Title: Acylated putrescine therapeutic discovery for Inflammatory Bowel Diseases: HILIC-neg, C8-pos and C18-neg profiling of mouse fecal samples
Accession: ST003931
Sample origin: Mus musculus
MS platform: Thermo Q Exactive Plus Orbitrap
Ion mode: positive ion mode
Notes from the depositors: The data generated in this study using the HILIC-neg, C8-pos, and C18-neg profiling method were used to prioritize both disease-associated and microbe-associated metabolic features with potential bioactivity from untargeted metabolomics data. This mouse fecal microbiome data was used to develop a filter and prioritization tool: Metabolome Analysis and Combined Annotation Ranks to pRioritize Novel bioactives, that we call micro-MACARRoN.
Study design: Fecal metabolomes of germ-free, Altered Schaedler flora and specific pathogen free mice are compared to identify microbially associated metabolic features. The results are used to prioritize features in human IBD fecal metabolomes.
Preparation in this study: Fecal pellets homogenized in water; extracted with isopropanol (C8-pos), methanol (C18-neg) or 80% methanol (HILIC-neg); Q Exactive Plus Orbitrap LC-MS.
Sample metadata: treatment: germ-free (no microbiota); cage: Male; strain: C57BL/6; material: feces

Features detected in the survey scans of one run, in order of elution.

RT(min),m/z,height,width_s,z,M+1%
5.07,724.995,2.7e5,6,-,-
5.07,256.275,2.1e5,3,-,-
5.07,614.429,2.1e5,6,2,61
5.07,311.256,1.9e5,4,-,-
5.07,343.284,1.8e5,5,-,-
5.07,399.182,2.1e5,3,-,-
5.08,385.166,4.6e5,4,1,18
5.08,391.183,2.3e5,4,-,-
5.08,521.141,1.8e5,5,-,-
5.08,301.214,8.2e5,3,1,19
5.08,317.179,8.1e5,4,1,23
5.08,323.196,6.5e5,4,1,23
5.08,453.154,2.4e5,5,1,28
5.09,511.520,1.0e6,4,1,34
5.09,703.508,2.0e5,5,2,75
5.09,257.261,1.8e5,5,-,-
5.09,287.306,6.3e5,5,1,17
5.10,533.502,7.5e5,3,1,37
5.10,354.337,6.3e5,6,1,25
5.10,724.493,3.3e5,6,-,-
5.10,294.219,3.1e5,4,1,19
5.10,428.374,5.5e5,4,1,34
5.10,252.046,2.9e5,6,-,-
5.10,748.005,2.1e5,5,2,73
5.11,681.494,1.8e5,5,-,-
5.12,237.075,9.0e5,9,-,-
5.12,238.067,3.9e5,9,1,12
5.12,609.526,2.5e5,5,-,-
5.13,608.523,6.7e5,5,-,-
5.13,449.154,4.5e5,9,1,28
5.15,270.279,8.6e5,5,1,17
5.15,427.303,4.3e5,4,1,30
5.15,568.355,1.9e5,3,-,-
5.16,600.325,2.6e5,3,-,-
5.16,499.023,2.0e5,3,-,-
5.16,594.308,2.4e5,3,1,30
5.16,770.017,2.0e5,5,2,83
5.16,717.505,3.0e5,5,-,-
5.17,484.682,2.1e5,2,-,-
5.17,585.426,2.3e5,3,-,-
5.17,468.309,2.0e5,3,-,-
5.18,403.281,3.0e5,3,1,30
5.18,315.232,1.9e5,3,-,-
5.18,695.491,4.9e5,4,2,84
5.18,393.278,3.2e5,3,-,-
5.18,502.327,3.2e5,3,-,-
5.18,402.337,2.2e5,1,-,-
5.18,396.277,1.8e5,3,-,-
5.19,709.539,1.1e6,2,1,45
5.19,485.271,5.6e5,1,-,-
5.19,397.273,5.0e5,4,1,27
5.19,266.173,4.8e5,5,-,-
5.19,718.006,3.3e5,4,-,-
5.19,708.542,2.6e5,2,-,-
5.19,489.241,2.1e5,2,-,-
5.19,479.319,2.0e5,1,-,-
5.19,565.227,2.0e5,2,-,-
5.19,673.479,6.9e5,4,1,26
5.19,483.224,6.6e5,2,-,-
5.19,699.591,4.3e5,2,-,-
5.19,497.239,3.7e5,2,-,-
5.19,297.279,3.6e5,3,-,-
5.19,371.238,3.1e5,2,-,-
5.19,723.555,2.5e5,2,-,-
5.19,420.311,2.2e5,1,-,-
5.19,484.274,1.8e5,1,-,-
5.19,256.227,1.8e5,2,-,-
5.20,651.465,9.4e5,6,2,77
5.20,629.453,7.7e5,5,1,33
5.20,353.237,4.6e5,2,-,-
5.20,586.540,3.2e5,1,-,-
5.20,662.500,2.9e5,1,-,-
5.20,460.280,4.9e5,2,-,-
5.20,813.501,3.2e5,1,-,-
5.20,601.334,5.2e5,3,-,-
5.21,548.371,7.5e5,3,-,-
5.21,429.373,4.7e5,1,-,-
5.22,416.240,6.3e5,2,-,-
5.22,1029.793,7.0e5,3,-,-
5.23,1043.788,1.1e6,3,-,-
5.23,338.341,9.7e5,3,-,-
5.27,605.404,6.8e5,1,-,-
5.28,707.503,1.0e6,6,-,-
5.28,1043.787,9.8e5,2,-,-
5.28,760.533,7.5e5,3,-,-
5.28,614.426,8.8e5,2,-,-
5.29,1044.793,7.4e5,2,-,-
5.30,728.604,8.9e5,4,-,-
5.30,480.316,6.9e5,5,-,-
5.31,482.324,1.1e6,3,-,-
5.31,483.224,8.0e5,4,-,-
5.32,387.326,1.1e6,6,-,-
5.32,701.593,4.8e5,2,-,-
5.32,518.706,2.6e5,2,-,-
5.32,672.525,5.6e5,3,-,-
5.32,497.240,4.2e5,2,-,-
5.32,724.513,3.8e5,5,-,-
5.32,497.429,3.4e5,11,-,-
5.32,285.242,3.4e5,3,-,-
5.33,711.593,1.1e6,4,-,-
5.33,726.604,8.3e5,4,-,-
5.33,371.295,6.5e5,4,-,-
5.33,506.332,2.4e5,3,-,-
5.33,327.008,2.2e5,30,-,-
5.33,799.039,2.1e5,2,-,-
5.34,540.447,1.0e6,4,1,48
5.34,716.549,1.0e6,7,-,-
5.34,258.206,5.5e5,34,-,-
5.34,702.499,5.2e5,4,2,81
5.34,447.270,2.1e5,2,-,-
5.34,584.473,1.1e6,4,1,33
5.34,283.263,9.9e5,4,1,22
5.34,628.499,9.2e5,4,-,-
5.34,381.288,8.3e5,6,-,-
5.34,397.273,4.8e5,3,-,-
5.34,738.606,4.0e5,3,-,-
5.34,503.695,3.7e5,2,-,-
5.34,453.398,3.2e5,4,-,-
5.34,340.393,2.8e5,3,-,-
5.34,358.284,2.6e5,3,-,-
5.34,489.020,2.0e5,5,-,-
5.34,538.703,1.8e5,2,-,-
5.35,496.421,1.2e6,4,-,-
5.35,567.352,5.0e5,3,-,-
5.35,553.713,2.6e5,2,-,-
5.35,441.252,2.5e5,2,-,-
5.35,769.040,2.2e5,2,-,-
5.35,413.342,3.4e5,3,-,-
5.35,297.279,1.8e5,8,-,-
5.35,383.295,1.8e5,3,-,-
5.36,408.368,9.3e5,7,-,-
5.36,347.315,3.1e5,2,-,-
5.36,747.027,2.9e5,3,-,-
5.36,360.309,2.4e5,3,-,-
5.36,739.608,2.0e5,2,-,-
5.36,479.319,1.8e5,2,-,-
5.36,506.361,1.1e6,4,1,28
5.36,452.394,1.1e6,5,-,-
5.36,680.487,8.4e5,3,2,67
5.36,711.565,7.3e5,4,-,-
5.36,485.271,4.4e5,6,1,25
5.36,467.279,4.1e5,4,-,-
5.36,725.015,3.2e5,5,2,83
5.36,592.365,3.0e5,3,-,-
5.36,423.288,2.7e5,3,-,-
5.36,733.519,2.3e5,4,-,-
5.36,502.374,2.1e5,11,-,-
5.36,314.305,2.0e5,3,-,-
5.36,372.310,1.9e5,8,-,-
5.36,489.354,1.9e5,4,-,-
5.37,400.322,1.2e6,6,1,25
5.37,658.473,6.4e5,6,1,37
5.37,391.341,3.1e5,2,-,-
5.37,579.510,2.0e5,3,-,-
5.37,396.258,1.8e5,1,-,-
5.37,414.338,7.5e5,4,1,24
5.37,649.471,7.4e5,4,-,-
5.37,703.503,2.7e5,4,-,-
5.37,395.236,2.0e5,5,-,-
5.37,509.380,1.9e5,3,-,-
5.37,279.159,2.9e5,32,-,-
5.37,752.619,1.9e5,5,-,-
5.38,753.616,7.7e5,5,1,47
5.38,743.561,5.6e5,4,1,48
5.38,330.337,4.6e5,32,-,-
5.38,399.327,3.6e5,5,-,-
5.38,372.348,2.7e5,20,-,-
5.38,655.488,1.0e6,6,-,-
5.38,508.377,5.7e5,3,-,-
5.38,427.390,4.2e5,4,-,-
5.38,636.461,2.9e5,8,2,69
5.38,486.295,2.8e5,5,-,-
5.38,614.448,2.5e5,5,-,-
5.38,951.694,2.4e5,3,-,-
5.38,337.274,2.0e5,6,-,-
5.39,405.278,8.5e5,4,1,32
5.39,351.220,3.0e5,4,-,-
5.39,650.475,2.8e5,5,-,-
5.39,404.282,2.4e5,5,-,-
5.39,623.432,2.1e5,2,-,-
5.39,378.266,6.7e5,6,-,-
5.39,351.229,6.2e5,3,1,33
5.39,627.434,5.9e5,5,-,-
5.39,352.321,5.4e5,24,-,-
5.39,305.247,4.8e5,4,-,-
5.39,353.284,4.5e5,4,-,-
5.39,270.279,3.9e5,5,-,-
5.39,645.417,3.1e5,2,-,-
5.39,739.530,2.4e5,7,-,-
5.39,343.194,1.9e5,5,-,-
5.39,471.256,1.9e5,2,-,-
5.39,749.582,1.8e5,2,-,-
5.40,379.216,8.4e5,6,-,-
5.40,393.278,7.9e5,3,1,27
5.40,349.212,7.5e5,3,1,21
5.40,257.267,5.6e5,31,-,-
5.40,353.248,4.5e5,3,-,-
5.40,656.492,4.3e5,6,1,33
5.40,924.642,3.8e5,4,-,-
5.40,337.205,3.6e5,4,-,-
